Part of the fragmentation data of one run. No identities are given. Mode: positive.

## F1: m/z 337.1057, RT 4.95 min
mz 169.0215 abund 115
mz 173.0898 abund 88
mz 201.0672 abund 68
mz 211.0761 abund 57
mz 213.9552 abund 57
mz 215.1433 abund 57
mz 219.0054 abund 47
mz 231.2125 abund 59
mz 243.0181 abund 51
mz 265.0812 abund 61
mz 274.0913 abund 57
mz 276.1529 abund 57
mz 289.1454 abund 57
mz 296.0941 abund 119
mz 319.0820 abund 55
mz 319.1926 abund 47
mz 335.2335 abund 96
mz 337.1054 abund 999

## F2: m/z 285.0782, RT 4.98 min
mz 118.0387 abund 39
mz 125.0218 abund 33
mz 131.0042 abund 85
mz 157.1028 abund 39
mz 163.0398 abund 34
mz 197.0548 abund 89
mz 214.0618 abund 46
mz 224.0471 abund 34
mz 225.0578 abund 33
mz 226.1382 abund 52
mz 229.0843 abund 93
mz 242.0499 abund 52
mz 248.0547 abund 36
mz 265.1617 abund 33
mz 270.0531 abund 141
mz 283.0087 abund 46
mz 283.2012 abund 34
mz 285.0774 abund 999

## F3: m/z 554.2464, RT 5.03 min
mz 126.0216 abund 22
mz 138.1397 abund 20
mz 337.2477 abund 20
mz 408.2283 abund 19
mz 412.6871 abund 18
mz 417.2349 abund 20
mz 480.2763 abund 41
mz 500.2124 abund 108
mz 501.2296 abund 42
mz 506.2333 abund 24
mz 508.2573 abund 24
mz 518.2228 abund 94
mz 519.2254 abund 90
mz 520.2228 abund 23
mz 536.2370 abund 373
mz 537.2414 abund 106
mz 538.2352 abund 62
mz 554.2458 abund 999

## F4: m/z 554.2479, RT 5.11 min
mz 126.0219 abund 24
mz 264.0210 abund 28
mz 310.0903 abund 18
mz 337.2576 abund 53
mz 455.1758 abund 18
mz 464.1792 abund 20
mz 480.2786 abund 109
mz 481.2905 abund 25
mz 484.1962 abund 22
mz 498.2791 abund 48
mz 500.2179 abund 89
mz 508.7589 abund 37
mz 518.2294 abund 82
mz 519.2261 abund 47
mz 536.2328 abund 385
mz 537.2423 abund 63
mz 538.2326 abund 45
mz 554.2467 abund 999

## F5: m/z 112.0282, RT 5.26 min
mz 74.9732 abund 41
mz 83.9696 abund 141
mz 84.0152 abund 100
mz 84.0282 abund 100
mz 90.9433 abund 41
mz 93.0190 abund 300
mz 98.0062 abund 79
mz 99.0176 abund 83
mz 106.0282 abund 96
mz 112.0297 abund 999

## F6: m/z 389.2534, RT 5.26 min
mz 158.0133 abund 37
mz 165.0943 abund 37
mz 169.1320 abund 35
mz 188.1153 abund 35
mz 190.0513 abund 32
mz 199.0988 abund 32
mz 199.1172 abund 58
mz 231.0887 abund 34
mz 257.0326 abund 42
mz 266.1431 abund 32
mz 293.2201 abund 42
mz 317.2231 abund 55
mz 332.1061 abund 34
mz 344.6555 abund 53
mz 352.1759 abund 45
mz 360.1273 abund 52
mz 387.2369 abund 195
mz 389.2504 abund 999

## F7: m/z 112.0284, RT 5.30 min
mz 75.0084 abund 155
mz 79.0223 abund 159
mz 84.0775 abund 84
mz 93.0210 abund 879
mz 97.9905 abund 124
mz 99.0208 abund 248
mz 112.0286 abund 999

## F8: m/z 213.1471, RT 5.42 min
mz 116.0324 abund 111
mz 162.0106 abund 111
mz 175.0809 abund 111
mz 182.0887 abund 88
mz 186.0892 abund 81
mz 195.1187 abund 107
mz 213.1474 abund 999

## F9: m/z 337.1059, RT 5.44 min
mz 149.0148 abund 45
mz 161.0914 abund 57
mz 170.1106 abund 51
mz 177.1170 abund 75
mz 195.0968 abund 53
mz 197.1337 abund 49
mz 200.1077 abund 51
mz 212.1487 abund 49
mz 214.2197 abund 51
mz 255.9897 abund 51
mz 278.9881 abund 47
mz 283.0459 abund 47
mz 298.1395 abund 55
mz 299.2012 abund 79
mz 306.0190 abund 53
mz 313.2776 abund 43
mz 335.1375 abund 43
mz 337.1079 abund 999

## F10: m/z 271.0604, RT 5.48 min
mz 121.0328 abund 78
mz 149.0102 abund 68
mz 156.0916 abund 106
mz 177.0105 abund 314
mz 195.0180 abund 168
mz 196.1052 abund 93
mz 197.0546 abund 100
mz 201.0410 abund 72
mz 202.9501 abund 75
mz 215.0300 abund 115
mz 215.0737 abund 93
mz 219.0174 abund 68
mz 228.1035 abund 180
mz 231.0969 abund 115
mz 253.0471 abund 68
mz 260.1515 abund 68
mz 265.0161 abund 81
mz 271.0576 abund 999

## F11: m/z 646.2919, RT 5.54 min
mz 87.9090 abund 21
mz 145.1012 abund 23
mz 500.2178 abund 64
mz 518.2221 abund 66
mz 520.2360 abund 37
mz 536.2336 abund 70
mz 552.2313 abund 40
mz 553.9046 abund 21
mz 554.2445 abund 999
mz 555.2523 abund 315
mz 556.2510 abund 46
mz 558.2332 abund 21
mz 563.2463 abund 28
mz 570.2474 abund 32
mz 572.2579 abund 134
mz 574.2584 abund 45
mz 644.2799 abund 36
mz 646.2829 abund 114

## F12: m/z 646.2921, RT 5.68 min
mz 500.2128 abund 48
mz 501.2213 abund 34
mz 518.2252 abund 66
mz 519.2295 abund 21
mz 536.2372 abund 99
mz 537.2393 abund 18
mz 546.7462 abund 17
mz 554.1539 abund 37
mz 554.2471 abund 999
mz 555.2480 abund 289
mz 556.2496 abund 80
mz 558.2410 abund 25
mz 563.2943 abund 17
mz 572.2579 abund 130
mz 573.2663 abund 38
mz 574.2479 abund 16
mz 644.0179 abund 16
mz 646.2972 abund 50

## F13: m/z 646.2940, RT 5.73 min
mz 284.0525 abund 14
mz 500.2112 abund 35
mz 518.2141 abund 21
mz 536.2402 abund 60
mz 537.2483 abund 18
mz 539.2523 abund 15
mz 554.1749 abund 41
mz 554.2452 abund 999
mz 555.2506 abund 242
mz 556.2468 abund 89
mz 557.2402 abund 18
mz 558.2285 abund 23
mz 572.2599 abund 107
mz 573.2601 abund 40
mz 574.2372 abund 15
mz 644.0166 abund 24
mz 644.2518 abund 19
mz 646.2911 abund 35

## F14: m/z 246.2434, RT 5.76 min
mz 121.0411 abund 168
mz 137.0547 abund 147
mz 141.0706 abund 59
mz 161.0372 abund 126
mz 162.9853 abund 71
mz 169.0960 abund 55
mz 184.2063 abund 92
mz 189.0603 abund 105
mz 199.0998 abund 101
mz 202.9850 abund 71
mz 203.1079 abund 101
mz 204.1122 abund 210
mz 211.9977 abund 76
mz 227.1864 abund 88
mz 228.2035 abund 80
mz 232.0315 abund 134
mz 246.2407 abund 999

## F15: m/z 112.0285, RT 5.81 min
mz 90.0127 abund 44
mz 93.0210 abund 32
mz 99.0136 abund 34
mz 103.0252 abund 49
mz 103.1430 abund 39
mz 106.0298 abund 150
mz 107.0074 abund 29
mz 112.0273 abund 999

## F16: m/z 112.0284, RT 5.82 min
mz 75.0094 abund 51
mz 84.0169 abund 54
mz 90.0126 abund 24
mz 93.0202 abund 488
mz 99.0187 abund 43
mz 100.9930 abund 38
mz 108.0235 abund 19
mz 112.0290 abund 999

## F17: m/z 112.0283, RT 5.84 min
mz 84.0103 abund 98
mz 90.0152 abund 89
mz 93.0197 abund 533
mz 107.0172 abund 49
mz 112.0285 abund 999

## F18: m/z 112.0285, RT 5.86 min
mz 76.0483 abund 32
mz 93.0200 abund 336
mz 98.9730 abund 31
mz 99.0200 abund 257
mz 103.0244 abund 38
mz 109.0195 abund 45
mz 112.0286 abund 999

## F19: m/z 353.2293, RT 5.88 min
mz 149.0093 abund 104
mz 150.0166 abund 51
mz 180.1183 abund 48
mz 187.0299 abund 58
mz 187.1112 abund 55
mz 192.9656 abund 56
mz 198.0893 abund 58
mz 216.0697 abund 55
mz 223.0545 abund 76
mz 227.0939 abund 51
mz 258.0941 abund 58
mz 259.0287 abund 86
mz 266.1454 abund 51
mz 295.0392 abund 62
mz 298.1041 abund 51
mz 315.0362 abund 53
mz 337.1126 abund 62
mz 353.2308 abund 999

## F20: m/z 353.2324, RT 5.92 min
mz 132.0433 abund 95
mz 139.0790 abund 75
mz 147.0280 abund 83
mz 152.0557 abund 80
mz 168.0916 abund 77
mz 178.1191 abund 77
mz 191.0236 abund 83
mz 208.7631 abund 80
mz 209.0759 abund 77
mz 223.0522 abund 172
mz 223.0912 abund 89
mz 287.2020 abund 80
mz 317.1833 abund 75
mz 334.6823 abund 112
mz 341.2851 abund 77
mz 351.1635 abund 80
mz 351.2132 abund 115
mz 353.2284 abund 999

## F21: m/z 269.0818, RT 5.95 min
mz 130.9986 abund 70
mz 141.0476 abund 42
mz 169.1376 abund 62
mz 170.0599 abund 51
mz 177.0080 abund 109
mz 182.0968 abund 46
mz 182.1628 abund 58
mz 189.0130 abund 49
mz 195.0215 abund 116
mz 197.0639 abund 85
mz 198.2142 abund 62
mz 213.0880 abund 41
mz 222.0396 abund 55
mz 237.0533 abund 97
mz 246.1016 abund 62
mz 251.1842 abund 48
mz 253.0543 abund 185
mz 269.0834 abund 999

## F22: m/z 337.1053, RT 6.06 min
mz 85.1020 abund 77
mz 95.0915 abund 79
mz 127.9385 abund 90
mz 175.0668 abund 63
mz 244.0390 abund 71
mz 258.1007 abund 77
mz 259.0078 abund 71
mz 262.1160 abund 77
mz 263.0063 abund 118
mz 274.2260 abund 66
mz 288.1458 abund 66
mz 297.2756 abund 63
mz 299.6813 abund 79
mz 317.1208 abund 77
mz 317.1698 abund 68
mz 335.1527 abund 120
mz 335.2293 abund 68
mz 337.1065 abund 999

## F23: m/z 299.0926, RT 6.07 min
mz 81.0689 abund 80
mz 160.0714 abund 59
mz 164.9311 abund 57
mz 167.0238 abund 59
mz 184.9845 abund 67
mz 208.1042 abund 101
mz 226.0150 abund 119
mz 227.0803 abund 67
mz 230.1270 abund 95
mz 244.1081 abund 59
mz 255.0628 abund 65
mz 256.0697 abund 126
mz 260.1241 abund 67
mz 263.0466 abund 85
mz 277.1002 abund 90
mz 284.0678 abund 318
mz 291.7258 abund 59
mz 299.0894 abund 999

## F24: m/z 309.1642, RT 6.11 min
mz 88.0321 abund 79
mz 107.0839 abund 89
mz 119.0843 abund 72
mz 121.0273 abund 81
mz 131.0026 abund 89
mz 133.0970 abund 68
mz 157.1051 abund 72
mz 161.1365 abund 87
mz 190.0732 abund 79
mz 198.0883 abund 83
mz 215.1043 abund 122
mz 234.0835 abund 92
mz 236.1303 abund 131
mz 245.1323 abund 262
mz 263.1440 abund 999
mz 272.1147 abund 74
mz 272.1431 abund 148
mz 309.1597 abund 98

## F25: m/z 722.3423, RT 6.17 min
mz 234.1226 abund 56
mz 504.6780 abund 47
mz 537.2440 abund 64
mz 538.1702 abund 54
mz 538.2507 abund 920
mz 539.2529 abund 270
mz 540.2712 abund 57
mz 542.2595 abund 55
mz 556.2633 abund 717
mz 557.2692 abund 158
mz 564.7180 abund 70
mz 630.1570 abund 51
mz 630.2955 abund 999
mz 631.2985 abund 220
mz 631.3488 abund 75
mz 649.5167 abund 60
mz 667.4462 abund 72
mz 668.9996 abund 51

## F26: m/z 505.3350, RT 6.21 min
mz 133.1079 abund 32
mz 135.0079 abund 36
mz 149.0070 abund 30
mz 164.0153 abund 32
mz 170.0979 abund 35
mz 232.1777 abund 32
mz 245.1987 abund 29
mz 278.0804 abund 30
mz 339.2643 abund 31
mz 347.0765 abund 31
mz 424.1386 abund 34
mz 448.2950 abund 44
mz 458.2836 abund 47
mz 466.2862 abund 223
mz 467.2899 abund 39
mz 484.3059 abund 34
mz 497.2310 abund 30
mz 505.3369 abund 999

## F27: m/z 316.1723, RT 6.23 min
mz 130.9990 abund 231
mz 149.0112 abund 134
mz 149.0413 abund 94
mz 149.0617 abund 118
mz 150.0671 abund 94
mz 161.1313 abund 81
mz 177.1274 abund 81
mz 192.0851 abund 100
mz 224.1205 abund 89
mz 252.1351 abund 87
mz 255.2086 abund 115
mz 261.1432 abund 231
mz 262.0668 abund 87
mz 270.1521 abund 97
mz 275.8897 abund 102
mz 279.1548 abund 999
mz 280.1606 abund 105
mz 316.1693 abund 559

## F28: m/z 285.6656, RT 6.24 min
mz 147.1213 abund 84
mz 175.0675 abund 79
mz 183.0930 abund 71
mz 187.1136 abund 100
mz 215.1212 abund 414
mz 224.1250 abund 999
mz 233.1284 abund 301
mz 242.1333 abund 324
mz 245.1406 abund 188
mz 260.1456 abund 111
mz 262.8713 abund 176
mz 263.1419 abund 115
mz 265.1853 abund 86
mz 271.1256 abund 86
mz 272.1587 abund 491
mz 273.0928 abund 73
mz 274.1595 abund 198
mz 275.1515 abund 81

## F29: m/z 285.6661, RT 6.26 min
mz 81.0700 abund 269
mz 159.1204 abund 193
mz 187.1209 abund 233
mz 199.0308 abund 175
mz 206.1112 abund 376
mz 215.0018 abund 188
mz 215.1218 abund 766
mz 224.1258 abund 999
mz 233.1277 abund 269
mz 236.1563 abund 197
mz 240.0385 abund 170
mz 242.1393 abund 412
mz 260.1253 abund 206
mz 260.1496 abund 305
mz 263.1532 abund 417
mz 272.1599 abund 493
mz 279.1244 abund 206
mz 283.1775 abund 246

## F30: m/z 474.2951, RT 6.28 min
mz 115.0385 abund 71
mz 118.8443 abund 136
mz 259.0909 abund 68
mz 280.2137 abund 68
mz 298.1281 abund 93
mz 335.1571 abund 76
mz 355.2496 abund 102
mz 356.2626 abund 74
mz 387.2090 abund 119
mz 429.2275 abund 133
mz 430.2470 abund 88
mz 431.2790 abund 999
mz 432.2834 abund 198
mz 437.2614 abund 88
mz 447.2380 abund 178
mz 448.7905 abund 82
mz 449.2170 abund 82
mz 474.2948 abund 773

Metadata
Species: Mus musculus
MS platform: maXis
Material: liver
Treatment: poly I:C, Streptococcus
Data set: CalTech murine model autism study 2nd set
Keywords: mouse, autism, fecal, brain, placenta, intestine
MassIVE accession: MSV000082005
